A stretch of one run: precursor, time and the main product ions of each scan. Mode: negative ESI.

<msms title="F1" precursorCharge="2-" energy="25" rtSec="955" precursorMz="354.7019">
<mzs>78.6610 81.7864 110.9283 126.9032 147.0976 148.8870 301.5486 324.7743 354.7017 584.8030</mzs>
<intensities>4 4 3 53 3 3 4 3 100 3</intensities>
</msms>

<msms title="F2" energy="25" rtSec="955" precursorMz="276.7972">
<mzs>126.9031 142.1444 276.7973</mzs>
<intensities>36 2 100</intensities>
</msms>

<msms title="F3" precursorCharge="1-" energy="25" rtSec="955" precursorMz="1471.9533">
<mzs>152.9939 279.2311 280.2340 281.2443 415.2235 853.4327 854.4448 855.4490 1285.3724 1471.9344</mzs>
<intensities>15 100 13 12 30 27 9 9 7 19</intensities>
</msms>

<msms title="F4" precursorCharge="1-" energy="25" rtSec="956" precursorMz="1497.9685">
<mzs>152.9937 279.2307 415.2218 428.6527 452.8014 503.7099 880.4543 1497.9711</mzs>
<intensities>23 100 35 11 12 11 13 18</intensities>
</msms>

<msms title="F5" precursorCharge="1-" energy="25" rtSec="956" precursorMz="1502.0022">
<mzs>78.9572 152.9940 279.2306 280.2341 281.2464 305.2486 307.2611 415.2231 433.2361 721.4749</mzs>
<intensities>27 63 100 20 33 31 17 47 17 14</intensities>
</msms>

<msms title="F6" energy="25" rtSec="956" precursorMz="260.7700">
<mzs>125.0956 126.9031 187.0956 260.7701</mzs>
<intensities>7 100 22 89</intensities>
</msms>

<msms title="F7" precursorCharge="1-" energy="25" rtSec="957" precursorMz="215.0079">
<mzs>214.9582 215.0079 215.0560</mzs>
<intensities>1 100 1</intensities>
</msms>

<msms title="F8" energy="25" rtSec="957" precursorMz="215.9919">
<mzs>125.8717 144.0070 157.8611 215.9919</mzs>
<intensities>1 2 1 100</intensities>
</msms>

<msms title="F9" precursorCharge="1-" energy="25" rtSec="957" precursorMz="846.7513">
<mzs>281.2464</mzs>
<intensities>100</intensities>
</msms>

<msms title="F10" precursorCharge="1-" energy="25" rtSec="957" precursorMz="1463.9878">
<mzs>81.9132 152.9932 279.2304 295.2647 307.6913 343.7966 415.2219 1008.1273 1255.3999 1417.1747</mzs>
<intensities>17 49 100 17 18 17 50 19 20 18</intensities>
</msms>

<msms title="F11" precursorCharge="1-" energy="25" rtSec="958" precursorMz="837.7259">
<mzs>84.9895 103.9309 165.1209 637.9399</mzs>
<intensities>71 71 68 100</intensities>
</msms>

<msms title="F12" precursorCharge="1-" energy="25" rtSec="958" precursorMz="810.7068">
<mzs>152.9935 200.0515 228.7778 283.2631 316.7373 319.7162 382.8959 437.2673 753.1353</mzs>
<intensities>61 51 99 100 66 51 59 62 58</intensities>
</msms>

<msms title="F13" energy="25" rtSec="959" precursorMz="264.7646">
<mzs>96.9581 126.9032 264.7647</mzs>
<intensities>5 100 80</intensities>
</msms>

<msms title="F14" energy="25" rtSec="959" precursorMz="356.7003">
<mzs>126.9031 356.6999</mzs>
<intensities>70 100</intensities>
</msms>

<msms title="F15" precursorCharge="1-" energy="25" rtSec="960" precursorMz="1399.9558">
<mzs>78.9574 152.9935 227.1998 253.2157 255.2315 279.2311 281.2468 391.2238 415.2202 1399.9651</mzs>
<intensities>46 100 67 76 73 82 83 33 39 53</intensities>
</msms>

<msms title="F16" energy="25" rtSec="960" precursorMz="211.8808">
<mzs>126.9031 211.8810</mzs>
<intensities>100 19</intensities>
</msms>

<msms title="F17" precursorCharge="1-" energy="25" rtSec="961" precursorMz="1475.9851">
<mzs>78.9574 152.9940 279.2308 280.2347 281.2464 415.2234 416.2264 417.2397 855.4550 856.4499</mzs>
<intensities>15 40 100 22 41 34 9 8 17 17</intensities>
</msms>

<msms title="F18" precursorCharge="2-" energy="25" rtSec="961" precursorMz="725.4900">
<mzs>152.9941 279.2310 280.2350 281.2465 282.2507 415.2227 417.2373 725.4927</mzs>
<intensities>14 91 10 100 4 31 9 7</intensities>
</msms>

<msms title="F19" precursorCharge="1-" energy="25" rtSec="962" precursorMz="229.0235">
<mzs>211.1319 229.0236</mzs>
<intensities>1 100</intensities>
</msms>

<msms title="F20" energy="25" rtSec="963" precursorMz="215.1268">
<mzs>214.9590 214.9688 215.0078 215.0464 215.0571 215.1253</mzs>
<intensities>1 1 100 1 1 1</intensities>
</msms>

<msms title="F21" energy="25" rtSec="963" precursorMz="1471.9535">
<mzs>76.0785 76.0831 152.9934 279.2307 280.2326 281.2471 415.2193 531.8297 853.4240 1430.5662</mzs>
<intensities>18 17 21 100 22 48 33 18 23 17</intensities>
</msms>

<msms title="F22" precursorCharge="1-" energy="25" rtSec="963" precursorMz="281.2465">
<mzs>107.0506 281.2461</mzs>
<intensities>3 100</intensities>
</msms>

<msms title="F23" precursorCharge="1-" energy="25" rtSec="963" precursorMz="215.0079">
<mzs>214.9586 215.0079</mzs>
<intensities>1 100</intensities>
</msms>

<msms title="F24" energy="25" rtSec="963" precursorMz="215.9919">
<mzs>144.0072 215.9913</mzs>
<intensities>2 100</intensities>
</msms>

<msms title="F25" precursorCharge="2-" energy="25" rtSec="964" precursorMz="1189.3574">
<mzs>152.9939 279.2308 280.2346 281.2466 282.2508 415.2230 417.2379 712.4805 725.4917 725.9911</mzs>
<intensities>14 90 7 100 6 25 11 5 19 6</intensities>
</msms>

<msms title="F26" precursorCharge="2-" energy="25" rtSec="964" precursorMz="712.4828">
<mzs>152.9941 253.2157 255.2307 279.2308 281.2461 301.5475 391.2225 415.2225 417.2400 712.4824</mzs>
<intensities>14 18 30 100 98 25 12 18 8 11</intensities>
</msms>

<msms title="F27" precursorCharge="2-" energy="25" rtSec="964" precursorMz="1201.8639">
<mzs>152.9937 279.2308 280.2336 281.2465 301.5594 307.2601 415.2235 417.2389 725.4884 725.9855</mzs>
<intensities>13 97 8 100 9 7 29 15 20 7</intensities>
</msms>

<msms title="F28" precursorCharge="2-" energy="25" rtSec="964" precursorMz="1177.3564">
<mzs>152.9944 253.2163 255.2315 279.2308 280.2325 281.2466 282.2495 415.2227 417.2425 725.4899</mzs>
<intensities>13 8 10 97 14 100 15 22 10 14</intensities>
</msms>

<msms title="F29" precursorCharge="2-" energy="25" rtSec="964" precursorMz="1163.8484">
<mzs>152.9942 253.2147 255.2311 279.2309 280.2343 281.2464 282.2497 415.2236 417.2393 725.4902</mzs>
<intensities>11 6 13 84 10 100 8 24 10 19</intensities>
</msms>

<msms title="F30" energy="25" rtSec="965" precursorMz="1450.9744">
<mzs>78.9573 152.9939 279.2309 280.2347 281.2461 415.2225 416.2273 433.2324 695.4616 697.4766</mzs>
<intensities>23 35 100 11 18 35 5 14 15 16</intensities>
</msms>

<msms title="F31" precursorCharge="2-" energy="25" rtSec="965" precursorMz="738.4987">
<mzs>152.9939 279.2310 280.2346 281.2466 307.2619 308.2654 309.2785 415.2228 417.2370 738.4974</mzs>
<intensities>15 100 10 53 46 5 14 28 6 6</intensities>
</msms>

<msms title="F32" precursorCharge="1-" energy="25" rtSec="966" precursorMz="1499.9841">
<mzs>89.0784 152.9944 279.2307 280.2344 281.2456 339.1625 373.0304 415.2239 1324.2078 1457.6034</mzs>
<intensities>12 25 100 17 15 12 14 23 13 15</intensities>
</msms>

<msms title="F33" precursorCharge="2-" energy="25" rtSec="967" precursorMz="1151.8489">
<mzs>152.9944 255.2319 279.2307 280.2352 281.2468 282.2491 415.2231 417.2408 725.4882 725.9899</mzs>
<intensities>9 7 89 9 100 10 32 12 21 8</intensities>
</msms>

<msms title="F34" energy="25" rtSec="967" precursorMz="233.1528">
<mzs>97.0641 100.9242 115.9190 116.9191 145.9222 159.0642 176.9406 187.9332 188.9410 233.1530</mzs>
<intensities>16 20 8 20 10 37 14 8 32 100</intensities>
</msms>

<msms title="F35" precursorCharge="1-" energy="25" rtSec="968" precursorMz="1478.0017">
<mzs>78.9573 152.9939 279.2309 281.2462 307.2622 415.2230 433.2331 695.4590 697.4771 723.4913</mzs>
<intensities>20 41 100 21 14 42 16 8 13 12</intensities>
</msms>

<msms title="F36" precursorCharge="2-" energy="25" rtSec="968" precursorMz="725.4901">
<mzs>152.9939 279.2310 280.2347 281.2466 415.2228 417.2387 593.3710 725.4932</mzs>
<intensities>15 94 5 100 29 11 5 8</intensities>
</msms>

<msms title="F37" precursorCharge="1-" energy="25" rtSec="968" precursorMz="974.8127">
<mzs>259.1493 283.2412 327.2304 527.9979 639.5327</mzs>
<intensities>8 28 100 8 8</intensities>
</msms>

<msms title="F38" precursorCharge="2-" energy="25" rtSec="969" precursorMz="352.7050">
<mzs>98.2553 104.3873 126.9030 184.1326 209.4871 352.7049 628.5554</mzs>
<intensities>2 2 46 2 2 100 2</intensities>
</msms>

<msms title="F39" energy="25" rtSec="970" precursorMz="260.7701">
<mzs>125.0950 126.9031 187.0955 260.7699</mzs>
<intensities>10 100 23 74</intensities>
</msms>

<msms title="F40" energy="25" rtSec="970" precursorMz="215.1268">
<mzs>214.9591 215.0078 215.0468 215.0567</mzs>
<intensities>1 100 1 1</intensities>
</msms>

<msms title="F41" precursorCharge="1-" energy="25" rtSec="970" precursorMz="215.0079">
<mzs>215.0078 215.0469 215.0566</mzs>
<intensities>100 1 1</intensities>
</msms>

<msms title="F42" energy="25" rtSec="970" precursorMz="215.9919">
<mzs>125.8713 144.0069 157.8613 215.9914</mzs>
<intensities>2 2 2 100</intensities>
</msms>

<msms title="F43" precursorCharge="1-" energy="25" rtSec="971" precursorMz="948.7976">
<mzs>103.1293 125.0719 165.8208 231.0477 265.7893 283.2408 327.2303 347.6724</mzs>
<intensities>5 7 6 7 6 36 100 6</intensities>
</msms>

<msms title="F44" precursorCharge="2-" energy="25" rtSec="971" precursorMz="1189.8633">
<mzs>152.9934 279.2308 280.2337 281.2467 307.2619 309.2776 415.2222 417.2371 725.4916 738.4916</mzs>
<intensities>16 100 8 62 13 8 23 7 17 10</intensities>
</msms>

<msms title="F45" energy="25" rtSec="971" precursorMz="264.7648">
<mzs>96.9582 126.9031 264.7647</mzs>
<intensities>11 100 77</intensities>
</msms>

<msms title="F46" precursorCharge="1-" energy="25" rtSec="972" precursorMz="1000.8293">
<mzs>255.2306 283.2413 327.2313 368.2810 588.1916 770.4697 788.8282</mzs>
<intensities>14 29 100 13 14 14 14</intensities>
</msms>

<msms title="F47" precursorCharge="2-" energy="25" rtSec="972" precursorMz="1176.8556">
<mzs>152.9937 279.2310 280.2335 281.2463 282.2491 301.5462 415.2214 417.2384 725.4897 725.9879</mzs>
<intensities>10 100 12 87 7 19 21 11 14 6</intensities>
</msms>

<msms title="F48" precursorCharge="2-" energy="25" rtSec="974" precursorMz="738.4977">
<mzs>125.0952 152.9940 255.2325 279.2312 280.2349 281.2460 303.2319 307.2632 309.2786 415.2217</mzs>
<intensities>11 15 11 100 10 47 12 25 12 28</intensities>
</msms>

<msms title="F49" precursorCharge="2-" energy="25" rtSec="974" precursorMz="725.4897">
<mzs>152.9940 227.2621 279.2311 280.2341 281.2465 282.2503 301.5362 415.2231 417.2388 593.3647</mzs>
<intensities>15 5 100 18 77 6 4 24 7 5</intensities>
</msms>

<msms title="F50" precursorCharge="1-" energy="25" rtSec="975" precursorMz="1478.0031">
<mzs>78.9572 152.9938 279.2309 280.2337 281.2458 305.2453 307.2625 415.2233 697.4829 723.4922</mzs>
<intensities>26 43 100 18 24 12 19 46 12 15</intensities>
</msms>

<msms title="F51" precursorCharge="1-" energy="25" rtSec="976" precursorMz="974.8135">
<mzs>110.9356 127.0032 159.1393 176.1620 193.9484 229.2858 283.2404 327.2294 506.8548 908.6786</mzs>
<intensities>21 15 15 17 17 39 31 100 15 17</intensities>
</msms>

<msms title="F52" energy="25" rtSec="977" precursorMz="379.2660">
<mzs>85.2010 88.8304 110.7301 110.9315 167.8415 174.9543 227.6805 301.5492</mzs>
<intensities>8 10 9 11 8 100 17 14</intensities>
</msms>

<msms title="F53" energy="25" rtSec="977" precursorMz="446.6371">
<mzs>92.2251 126.9032 182.0449 199.3490 250.1434 446.6372</mzs>
<intensities>6 56 7 6 6 100</intensities>
</msms>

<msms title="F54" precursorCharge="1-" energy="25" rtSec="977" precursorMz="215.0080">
<mzs>214.9585 215.0078 215.1261</mzs>
<intensities>1 100 1</intensities>
</msms>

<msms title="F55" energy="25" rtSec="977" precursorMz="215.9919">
<mzs>125.8714 144.0070 157.8612 215.9920</mzs>
<intensities>2 2 2 100</intensities>
</msms>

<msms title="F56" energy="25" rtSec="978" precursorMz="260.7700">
<mzs>125.0953 126.9032 187.0957 260.7700</mzs>
<intensities>5 100 15 79</intensities>
</msms>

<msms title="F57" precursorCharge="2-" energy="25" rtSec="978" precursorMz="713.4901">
<mzs>152.9944 228.5384 255.2306 279.2301 281.2464 391.2226 415.2250 417.2405 581.3702 713.4908</mzs>
<intensities>12 7 36 33 100 16 12 5 5 7</intensities>
</msms>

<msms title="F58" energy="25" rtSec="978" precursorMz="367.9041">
<mzs>108.7768 126.2110 161.5474 187.9398 215.7566 231.9292</mzs>
<intensities>12 14 11 81 13 100</intensities>
</msms>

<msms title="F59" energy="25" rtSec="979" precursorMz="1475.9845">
<mzs>78.9571 152.9939 279.2302 280.2344 281.2469 415.2231 503.9185 564.6195 855.4487</mzs>
<intensities>14 29 100 24 26 33 12 12 20</intensities>
</msms>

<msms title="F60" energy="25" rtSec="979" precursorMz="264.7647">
<mzs>96.9582 126.9032 264.7645</mzs>
<intensities>8 100 78</intensities>
</msms>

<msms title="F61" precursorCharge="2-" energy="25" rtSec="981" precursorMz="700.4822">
<mzs>152.9936 253.2140 255.2312 279.2310 281.2466 301.5480 391.2239 417.2383 700.4811 1237.1115</mzs>
<intensities>19 7 100 67 95 22 44 7 22 5</intensities>
</msms>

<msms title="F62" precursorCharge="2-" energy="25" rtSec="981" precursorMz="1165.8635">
<mzs>152.9939 255.2307 279.2312 281.2465 282.2500 391.2220 415.2226 417.2387 713.4841 713.9908</mzs>
<intensities>10 32 41 100 7 11 12 15 12 7</intensities>
</msms>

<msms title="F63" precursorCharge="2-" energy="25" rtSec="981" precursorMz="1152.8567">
<mzs>152.9940 227.6730 255.2316 279.2311 281.2465 391.2228 415.2225 417.2363 700.4832 713.4925</mzs>
<intensities>17 9 54 53 100 24 11 12 10 15</intensities>
</msms>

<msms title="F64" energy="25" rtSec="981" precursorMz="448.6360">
<mzs>94.7950 98.2634 126.8713 126.9030 129.0490 421.5947 448.6351</mzs>
<intensities>16 15 14 46 15 15 100</intensities>
</msms>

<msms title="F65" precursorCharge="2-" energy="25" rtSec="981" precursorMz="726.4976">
<mzs>152.9936 279.2311 280.2348 281.2466 282.2508 301.5499 307.2633 415.2245 417.2382 726.4985</mzs>
<intensities>11 55 9 100 9 14 10 13 15 10</intensities>
</msms>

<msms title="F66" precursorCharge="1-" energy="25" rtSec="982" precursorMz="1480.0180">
<mzs>78.9574 152.9940 279.2309 281.2467 307.2619 309.2767 415.2225 433.2363 697.4764 725.5014</mzs>
<intensities>31 45 100 36 11 13 37 10 15 16</intensities>
</msms>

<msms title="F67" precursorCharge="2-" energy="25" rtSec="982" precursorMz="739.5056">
<mzs>152.9942 279.2314 281.2465 301.5279 301.5634 307.2623 309.2778 415.2224 417.2380 739.4988</mzs>
<intensities>14 100 90 14 11 20 50 32 12 12</intensities>
</msms>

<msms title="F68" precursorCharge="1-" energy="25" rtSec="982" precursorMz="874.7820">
<mzs>108.0242 196.2057 227.2592 253.2150 255.2315 281.2459 339.1654 545.3408 721.7631 740.0202</mzs>
<intensities>16 13 37 26 99 100 14 14 16 14</intensities>
</msms>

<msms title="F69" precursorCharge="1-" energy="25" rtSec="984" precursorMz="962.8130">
<mzs>114.1208 283.2409 327.2320 448.2561</mzs>
<intensities>11 42 100 12</intensities>
</msms>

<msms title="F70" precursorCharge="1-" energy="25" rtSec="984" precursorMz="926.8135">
<mzs>253.2147 255.2305 278.0786 279.2313 281.2463</mzs>
<intensities>53 32 26 100 46</intensities>
</msms>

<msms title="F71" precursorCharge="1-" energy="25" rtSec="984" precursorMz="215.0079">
<mzs>215.0079 215.0469 215.0569</mzs>
<intensities>100 1 1</intensities>
</msms>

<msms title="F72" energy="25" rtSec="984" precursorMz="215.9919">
<mzs>125.8714 144.0074 157.8615 172.0022 215.9919</mzs>
<intensities>2 2 2 1 100</intensities>
</msms>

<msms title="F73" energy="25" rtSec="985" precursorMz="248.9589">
<mzs>112.9838</mzs>
<intensities>100</intensities>
</msms>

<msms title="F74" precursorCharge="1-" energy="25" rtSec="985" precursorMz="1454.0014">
<mzs>78.9571 152.9938 279.2308 280.2354 281.2463 415.2240 417.2355 697.4735 698.4830 743.8578</mzs>
<intensities>24 59 100 16 54 36 10 22 18 10</intensities>
</msms>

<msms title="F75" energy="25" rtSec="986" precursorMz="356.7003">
<mzs>85.3087 126.9032 144.8781 230.4109 356.7000</mzs>
<intensities>3 71 3 4 100</intensities>
</msms>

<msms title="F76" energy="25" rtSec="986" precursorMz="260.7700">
<mzs>125.0959 126.9032 187.0957 260.7699</mzs>
<intensities>10 100 25 76</intensities>
</msms>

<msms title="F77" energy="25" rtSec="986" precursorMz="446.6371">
<mzs>100.2163 126.9032 127.0064 132.8558 160.5293 182.6187 301.5553 330.6059 446.6366</mzs>
<intensities>4 40 4 4 4 3 8 4 100</intensities>
</msms>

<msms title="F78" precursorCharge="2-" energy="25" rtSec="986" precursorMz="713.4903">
<mzs>152.9933 229.2448 255.2316 279.2310 281.2466 282.2513 391.2204 415.2254 417.2401 713.4885</mzs>
<intensities>16 7 43 50 100 6 12 6 9 6</intensities>
</msms>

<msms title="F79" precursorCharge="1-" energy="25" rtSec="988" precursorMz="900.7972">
<mzs>111.9714 231.1362 339.7663 447.6564</mzs>
<intensities>81 98 99 100</intensities>
</msms>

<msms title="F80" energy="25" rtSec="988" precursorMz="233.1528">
<mzs>97.0639 100.9240 110.9343 116.9192 144.9509 159.0642 176.9410 187.9323 188.9407 233.1527</mzs>
<intensities>15 6 3 7 4 36 5 4 10 100</intensities>
</msms>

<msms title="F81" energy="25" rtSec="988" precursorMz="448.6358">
<mzs>78.6650 82.6141 115.2621 126.9031 168.0423 190.3684 228.3917 301.5455 394.4632 448.6363</mzs>
<intensities>4 4 5 47 4 4 5 7 5 100</intensities>
</msms>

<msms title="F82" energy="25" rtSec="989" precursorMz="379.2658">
<mzs>92.8626 126.0009 174.9539 249.8778 275.0660 280.8766 374.1124</mzs>
<intensities>13 17 100 16 14 14 16</intensities>
</msms>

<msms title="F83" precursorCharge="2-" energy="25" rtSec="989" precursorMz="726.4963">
<mzs>111.6095 152.9946 279.2301 280.2349 281.2461 282.2506 415.2244 417.2373 949.4346 1097.0314</mzs>
<intensities>8 20 74 21 100 24 18 11 9 8</intensities>
</msms>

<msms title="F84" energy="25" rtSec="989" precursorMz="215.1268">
<mzs>214.9595 214.9689 215.0078 215.0469 215.0570 215.1257</mzs>
<intensities>1 1 100 1 1 1</intensities>
</msms>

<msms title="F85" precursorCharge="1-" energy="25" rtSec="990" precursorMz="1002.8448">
<mzs>229.2870 283.2412 327.2306</mzs>
<intensities>4 25 100</intensities>
</msms>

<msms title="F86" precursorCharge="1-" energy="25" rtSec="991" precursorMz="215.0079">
<mzs>214.9594 214.9688 215.0078 215.0466 215.0564</mzs>
<intensities>1 1 100 1 1</intensities>
</msms>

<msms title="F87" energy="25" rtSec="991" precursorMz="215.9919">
<mzs>125.8716 144.0072 157.8608 215.9914</mzs>
<intensities>1 2 1 100</intensities>
</msms>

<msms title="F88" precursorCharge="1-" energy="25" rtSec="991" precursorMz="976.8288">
<mzs>283.2415 327.2305 481.1606 631.2164</mzs>
<intensities>34 100 5 5</intensities>
</msms>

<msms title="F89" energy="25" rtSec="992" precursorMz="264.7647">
<mzs>113.9308 126.9033 264.7649</mzs>
<intensities>5 100 81</intensities>
</msms>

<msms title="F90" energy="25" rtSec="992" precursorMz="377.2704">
<mzs>80.6573 110.2022 157.5905 212.3778 295.7233 301.5283 301.5622</mzs>
<intensities>44 50 47 47 48 68 100</intensities>
</msms>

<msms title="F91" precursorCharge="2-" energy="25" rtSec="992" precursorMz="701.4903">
<mzs>152.9942 255.2308 279.2298 281.2465 391.2236 417.2357 652.4043 701.4877</mzs>
<intensities>8 68 7 100 28 8 4 5</intensities>
</msms>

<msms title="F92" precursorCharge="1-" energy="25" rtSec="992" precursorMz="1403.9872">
<mzs>78.9572 152.9943 235.2775 255.2307 281.2468 369.0410 391.2216 409.2339 673.4769 768.0615</mzs>
<intensities>28 38 9 100 35 9 49 14 42 9</intensities>
</msms>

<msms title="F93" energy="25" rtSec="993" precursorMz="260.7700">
<mzs>125.0950 126.9032 187.0956 260.7697</mzs>
<intensities>10 100 22 78</intensities>
</msms>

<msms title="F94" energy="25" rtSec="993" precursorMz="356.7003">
<mzs>105.9224 126.9031 168.0374 356.6999</mzs>
<intensities>4 73 4 100</intensities>
</msms>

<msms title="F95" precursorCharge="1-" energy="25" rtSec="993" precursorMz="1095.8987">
<mzs>84.9992 168.0422 255.2304 281.2469 751.6049 753.6202 779.6331 1035.8712</mzs>
<intensities>13 16 19 38 22 38 29 100</intensities>
</msms>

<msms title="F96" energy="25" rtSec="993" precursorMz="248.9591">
<mzs>112.9838</mzs>
<intensities>100</intensities>
</msms>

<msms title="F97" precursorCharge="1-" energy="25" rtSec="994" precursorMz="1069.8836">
<mzs>168.0421 255.2303 369.2609 753.6224 1009.8633</mzs>
<intensities>21 45 10 56 100</intensities>
</msms>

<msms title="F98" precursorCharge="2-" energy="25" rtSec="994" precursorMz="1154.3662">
<mzs>98.2621 152.9939 255.2314 279.2318 281.2465 301.5435 391.2223 417.2387 701.4842 1090.0325</mzs>
<intensities>6 12 57 6 100 18 23 9 23 6</intensities>
</msms>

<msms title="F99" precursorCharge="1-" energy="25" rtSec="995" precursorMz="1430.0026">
<mzs>78.9572 152.9941 228.2142 255.2308 279.2307 281.2468 391.2257 409.2318 673.4802 699.4879</mzs>
<intensities>22 63 18 100 39 76 43 20 32 33</intensities>
</msms>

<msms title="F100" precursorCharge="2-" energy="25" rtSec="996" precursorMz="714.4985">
<mzs>152.9938 230.5367 255.2299 268.0897 279.2318 281.2469 283.2615 307.2613 391.2237 417.2379</mzs>
<intensities>17 15 73 12 37 100 16 25 18 19</intensities>
</msms>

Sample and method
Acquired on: Thermo Q Exactive Plus Orbitrap
Method: negative mode, reversed phase C18
Run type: pooled QC
Run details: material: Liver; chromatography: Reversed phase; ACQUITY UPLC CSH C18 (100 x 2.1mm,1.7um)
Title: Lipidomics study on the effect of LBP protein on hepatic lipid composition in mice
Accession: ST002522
